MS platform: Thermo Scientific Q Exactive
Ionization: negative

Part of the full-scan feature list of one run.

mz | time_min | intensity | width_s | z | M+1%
265.075 | 9.67 | 2.2e5 | 92 | - | -
173.004 | 9.68 | 5.8e5 | 37 | - | -
219.175 | 9.68 | 1.5e5 | 81 | - | -
130.957 | 9.68 | 1.2e5 | 17 | - | -
210.931 | 9.68 | 1.3e5 | 28 | - | -
94.925 | 9.69 | 4.6e5 | 5 | - | -
182.930 | 9.69 | 4.1e5 | 24 | - | -
211.946 | 9.69 | 2.8e5 | 27 | - | -
76.970 | 9.70 | 2.3e5 | 6 | - | -
130.137 | 9.71 | 4.4e5 | 2 | - | -
184.927 | 9.71 | 2.1e5 | 13 | - | -
267.090 | 9.71 | 1.7e5 | 85 | - | -
156.001 | 9.71 | 1.6e5 | 43 | - | -
74.024 | 9.72 | 1.5e5 | 9 | 1 | 10
208.934 | 9.72 | 2.9e5 | 28 | - | -
235.072 | 9.72 | 1.4e5 | 27 | - | -
85.999 | 9.75 | 5.2e5 | 7 | - | -
83.025 | 9.75 | 4.2e5 | 13 | - | -
116.972 | 9.75 | 3.0e5 | 21 | - | -
106.041 | 9.75 | 2.7e5 | 2 | - | -
94.925 | 9.76 | 4.4e5 | 9 | - | -
115.040 | 9.78 | 4.0e5 | 2 | - | -
116.035 | 9.80 | 2.4e5 | 21 | - | -
74.024 | 9.80 | 1.5e5 | 3 | - | -
131.139 | 9.81 | 1.4e5 | 2 | - | -
115.040 | 9.82 | 4.4e5 | 8 | - | -
83.025 | 9.82 | 3.8e5 | 2 | - | -
145.050 | 9.82 | 1.4e5 | 21 | - | -
173.056 | 9.83 | 4.2e5 | 7 | 1 | 11
236.105 | 9.83 | 1.4e5 | 49 | - | -
216.098 | 9.83 | 1.3e5 | 8 | - | -
131.138 | 9.83 | 1.7e5 | 4 | - | -
164.058 | 9.84 | 1.8e5 | 24 | - | -
119.947 | 9.86 | 6.8e5 | 21 | - | -
131.139 | 9.86 | 1.5e5 | 3 | - | -
101.061 | 9.87 | 4.5e5 | 2 | - | -
94.925 | 9.87 | 3.9e5 | 3 | - | -
131.042 | 9.87 | 1.7e5 | 12 | - | -
121.944 | 9.88 | 2.5e5 | 27 | - | -
83.025 | 9.89 | 4.2e5 | 7 | - | -
350.109 | 9.90 | 1.9e5 | 19 | 1 | 24
206.002 | 9.90 | 1.4e5 | 20 | - | -
106.041 | 9.90 | 1.3e5 | 2 | - | -
130.052 | 9.90 | 1.2e5 | 5 | - | -
92.928 | 9.91 | 6.6e5 | 22 | - | -
73.029 | 9.93 | 6.0e5 | 15 | - | -
96.045 | 9.94 | 2.3e5 | 12 | - | -
92.928 | 9.95 | 5.7e5 | 5 | - | -
101.061 | 9.95 | 3.9e5 | 4 | - | -
235.953 | 9.95 | 2.3e5 | 27 | - | -
282.084 | 9.96 | 4.5e5 | 37 | - | -
115.040 | 9.97 | 4.1e5 | 4 | - | -
74.024 | 9.99 | 1.3e5 | 2 | - | -
101.061 | 10.00 | 4.0e5 | 5 | - | -
83.025 | 10.00 | 4.1e5 | 3 | - | -
106.041 | 10.00 | 2.5e5 | 2 | - | -
79.957 | 10.03 | 4.8e5 | 3 | - | -
181.966 | 10.03 | 4.6e5 | 10 | - | -
74.024 | 10.03 | 1.5e5 | 4 | - | -
356.171 | 10.04 | 1.9e5 | 64 | - | -
418.000 | 10.04 | 1.8e5 | 7 | - | -
328.962 | 10.04 | 1.6e5 | 5 | - | -
183.963 | 10.05 | 1.6e5 | 9 | - | -
286.978 | 10.06 | 1.3e5 | 26 | - | -
124.051 | 10.06 | 4.8e5 | 2 | - | -
115.076 | 10.06 | 3.7e5 | 4 | - | -
85.999 | 10.07 | 6.4e5 | 19 | - | -
272.999 | 10.07 | 1.4e5 | 23 | - | -
123.964 | 10.08 | 4.5e5 | 3 | - | -
74.024 | 10.08 | 1.4e5 | 2 | - | -
521.032 | 10.08 | 1.5e5 | 12 | - | -
283.078 | 10.09 | 1.5e5 | 35 | - | -
124.051 | 10.10 | 6.6e5 | 3 | - | -
116.071 | 10.10 | 2.6e5 | 131 | - | -
499.050 | 10.10 | 1.9e5 | 12 | - | -
101.061 | 10.12 | 4.0e5 | 9 | 1 | 8
128.072 | 10.12 | 2.5e5 | 51 | - | -
74.024 | 10.14 | 1.4e5 | 4 | - | -
116.035 | 10.14 | 2.0e5 | 24 | - | -
131.043 | 10.15 | 1.6e5 | 2 | - | -
123.964 | 10.15 | 7.4e5 | 3 | - | -
251.017 | 10.15 | 1.8e5 | 22 | - | -
73.029 | 10.16 | 5.7e5 | 94 | - | -
125.007 | 10.16 | 5.1e5 | 29 | - | -
115.040 | 10.16 | 4.5e5 | 11 | - | -
277.083 | 10.16 | 2.2e5 | 15 | - | -
129.056 | 10.17 | 3.7e5 | 300 | 1 | 18
81.953 | 10.18 | 1.2e5 | 29 | - | -
187.003 | 10.19 | 2.1e5 | 37 | - | -
491.115 | 10.19 | 1.3e5 | 22 | - | -
106.981 | 10.19 | 1.8e5 | 8 | - | -
216.098 | 10.19 | 1.2e5 | 17 | - | -
247.166 | 10.20 | 4.9e5 | 13 | - | -
125.004 | 10.21 | 2.4e5 | 31 | - | -
106.981 | 10.21 | 1.7e5 | 23 | - | -
616.130 | 10.22 | 1.2e5 | 15 | - | -
101.061 | 10.23 | 4.1e5 | 2 | - | -
115.076 | 10.25 | 3.7e5 | 84 | - | -
87.045 | 10.26 | 2.8e5 | 6 | - | -
101.061 | 10.28 | 3.8e5 | 4 | - | -
112.985 | 10.30 | 1.3e5 | 135 | - | -
130.037 | 10.31 | 2.6e5 | 2 | - | -
123.961 | 10.32 | 2.1e5 | 1 | - | -
101.061 | 10.33 | 3.9e5 | 70 | 1 | 8
87.045 | 10.33 | 3.0e5 | 2 | - | -
123.963 | 10.34 | 6.6e5 | 9 | - | -
150.039 | 10.36 | 3.6e5 | 61 | - | -
87.045 | 10.38 | 2.6e5 | 4 | - | -
149.047 | 10.38 | 4.3e5 | 61 | - | -
74.024 | 10.40 | 1.2e5 | 6 | - | -
124.052 | 10.41 | 6.0e5 | 4 | - | -
124.050 | 10.42 | 5.3e5 | 2 | - | -
116.071 | 10.43 | 2.5e5 | 4 | - | -
130.135 | 10.45 | 6.0e5 | 3 | - | -
123.963 | 10.46 | 5.2e5 | 10 | - | -
230.046 | 10.46 | 1.5e5 | 65 | - | -
130.040 | 10.47 | 5.6e5 | 5 | 1 | 6
124.051 | 10.48 | 4.8e5 | 4 | - | -
130.134 | 10.50 | 4.7e5 | 3 | 1 | 5
130.041 | 10.50 | 4.1e5 | 2 | - | -
124.984 | 10.51 | 1.3e5 | 8 | - | -
130.134 | 10.54 | 4.2e5 | 7 | - | -
87.020 | 10.59 | 1.6e5 | 34 | - | -
180.143 | 10.60 | 1.4e5 | 5 | - | -
123.963 | 10.62 | 4.1e5 | 8 | - | -
123.963 | 10.69 | 3.5e5 | 9 | - | -
130.135 | 10.71 | 2.1e5 | 3 | - | -
180.145 | 10.71 | 1.4e5 | 4 | - | -
152.048 | 10.75 | 2.5e5 | 46 | - | -
124.050 | 10.76 | 2.1e5 | 4 | - | -
102.056 | 10.77 | 2.4e5 | 46 | - | -
179.067 | 10.77 | 1.4e5 | 23 | - | -
123.964 | 10.78 | 3.0e5 | 8 | - | -
141.038 | 10.79 | 1.3e5 | 21 | 1 | 12
96.045 | 10.80 | 9.1e5 | 34 | 1 | 6
241.086 | 10.80 | 2.8e5 | 45 | - | -
94.030 | 10.82 | 1.7e5 | 32 | - | -
297.145 | 10.82 | 2.6e5 | 27 | - | -
182.009 | 10.84 | 1.2e5 | 22 | - | -
537.664 | 10.95 | 1.6e5 | 19 | - | -
116.112 | 10.96 | 2.8e5 | 1 | - | -
116.031 | 10.96 | 2.8e5 | 3 | - | -
179.987 | 10.97 | 1.6e5 | 6 | - | -
130.134 | 10.98 | 1.4e5 | 6 | - | -
116.111 | 10.99 | 3.0e5 | 2 | - | -
180.143 | 10.99 | 1.8e5 | 7 | - | -
179.990 | 11.00 | 1.9e5 | 2 | - | -
140.964 | 11.00 | 1.2e5 | 2 | - | -
123.962 | 11.02 | 2.0e5 | 2 | - | -
116.111 | 11.03 | 3.2e5 | 3 | - | -
124.051 | 11.03 | 2.2e5 | 2 | - | -
180.144 | 11.03 | 1.8e5 | 2 | - | -
123.964 | 11.04 | 2.0e5 | 1 | - | -
179.990 | 11.04 | 1.8e5 | 1 | - | -
116.031 | 11.05 | 3.0e5 | 2 | - | -
179.987 | 11.05 | 1.7e5 | 2 | - | -
180.143 | 11.06 | 1.9e5 | 2 | - | -
141.070 | 11.06 | 1.2e5 | 2 | - | -
116.112 | 11.07 | 3.5e5 | 3 | - | -
163.040 | 11.12 | 2.6e5 | 62 | - | -
526.166 | 11.12 | 1.4e5 | 18 | - | -
119.947 | 11.14 | 2.6e5 | 23 | - | -
525.664 | 11.14 | 2.4e5 | 26 | 1 | 28
209.949 | 11.14 | 1.9e5 | 34 | - | -
238.025 | 11.15 | 1.7e5 | 30 | 1 | 12
116.030 | 11.16 | 2.7e5 | 2 | - | -
265.044 | 11.18 | 1.5e5 | 27 | - | -
116.111 | 11.19 | 4.4e5 | 3 | - | -
262.069 | 11.19 | 4.0e5 | 32 | - | -
208.934 | 11.23 | 1.6e5 | 14 | - | -
141.071 | 11.24 | 1.4e5 | 14 | - | -
235.953 | 11.24 | 3.1e5 | 18 | - | -
119.050 | 11.24 | 2.0e5 | 56 | 1 | 10
225.015 | 11.25 | 4.8e5 | 28 | - | -
93.034 | 11.25 | 1.8e5 | 68 | - | -
222.015 | 11.25 | 1.3e5 | 36 | - | -
278.000 | 11.25 | 1.3e5 | 26 | - | -
116.030 | 11.25 | 4.0e5 | 6 | - | -
327.063 | 11.27 | 2.6e5 | 34 | - | -
180.142 | 11.28 | 1.9e5 | 10 | - | -
124.984 | 11.29 | 2.0e5 | 19 | - | -
179.988 | 11.29 | 1.9e5 | 9 | - | -
501.664 | 11.30 | 1.3e5 | 20 | - | -
524.656 | 11.30 | 2.9e5 | 18 | - | -
116.111 | 11.31 | 4.8e5 | 3 | - | -
183.004 | 11.32 | 1.9e5 | 55 | - | -
525.158 | 11.33 | 1.5e5 | 15 | - | -
124.052 | 11.35 | 3.2e5 | 8 | - | -
127.001 | 11.37 | 1.2e5 | 42 | - | -
116.031 | 11.39 | 5.6e5 | 10 | - | -
123.963 | 11.39 | 3.5e5 | 2 | - | -
140.964 | 11.39 | 1.5e5 | 7 | - | -
116.032 | 11.39 | 4.3e5 | 6 | - | -
418.000 | 11.41 | 1.9e5 | 22 | - | -
286.978 | 11.41 | 1.3e5 | 47 | - | -
156.990 | 11.41 | 6.8e5 | 71 | - | -
123.962 | 11.41 | 3.0e5 | 2 | - | -
116.112 | 11.42 | 5.4e5 | 3 | - | -
116.033 | 11.42 | 3.7e5 | 3 | - | -
140.962 | 11.44 | 1.5e5 | 3 | - | -
